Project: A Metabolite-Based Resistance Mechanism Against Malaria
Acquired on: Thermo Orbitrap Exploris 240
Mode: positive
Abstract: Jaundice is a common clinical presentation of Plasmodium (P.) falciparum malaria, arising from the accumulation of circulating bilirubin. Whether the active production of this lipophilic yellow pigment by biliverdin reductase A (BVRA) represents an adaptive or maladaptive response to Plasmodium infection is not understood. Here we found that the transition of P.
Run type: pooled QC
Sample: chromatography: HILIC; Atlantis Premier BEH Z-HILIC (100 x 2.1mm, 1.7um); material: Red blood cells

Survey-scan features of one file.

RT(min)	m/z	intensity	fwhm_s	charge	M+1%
16.53	795.0507	2.7e5	18	-	-
16.53	688.4561	2.5e5	7	-	-
16.53	850.6111	2.5e5	14	-	-
16.53	757.7500	2.4e5	8	-	-
16.53	839.1646	2.4e5	16	-	-
16.53	845.6626	2.4e5	10	-	-
16.53	837.1617	2.1e5	9	-	-
16.53	847.1052	1.6e5	6	-	-
16.53	188.1277	1.5e5	58	-	-
16.55	844.5515	4.9e5	19	-	-
16.55	779.6995	2.1e5	11	-	-
16.55	757.9002	1.9e5	8	-	-
16.55	805.5819	1.8e5	7	-	-
16.55	858.3943	1.7e5	9	-	-
16.55	759.0496	1.7e5	6	-	-
16.55	792.9441	1.6e5	6	-	-
16.55	838.9676	1.3e5	4	-	-
16.55	803.6290	1.2e5	8	-	-
16.56	758.1500	3.3e5	16	-	-
16.56	888.5265	2.3e5	14	-	-
16.56	755.7986	2.2e5	7	-	-
16.56	793.8405	2.0e5	12	-	-
16.56	847.9419	1.9e5	8	-	-
16.56	802.5240	1.7e5	18	-	-
16.58	800.0485	4.6e5	15	-	-
16.58	840.7230	4.4e5	5	-	-
16.58	891.2944	4.0e5	26	-	-
16.58	794.2081	3.9e5	23	-	-
16.58	794.9994	3.8e5	6	-	-
16.58	723.0954	3.5e5	11	-	-
16.58	840.8314	3.3e5	18	-	-
16.58	796.5259	3.1e5	30	-	-
16.58	888.9377	2.5e5	8	-	-
16.58	840.1106	2.5e5	18	-	-
16.58	754.4983	2.3e5	7	-	-
16.58	889.1152	1.6e5	12	-	-
16.58	836.2757	1.6e5	8	-	-
16.58	801.1551	1.5e5	9	-	-
16.60	759.2507	5.6e5	30	1	41
16.60	796.0514	5.3e5	14	-	-
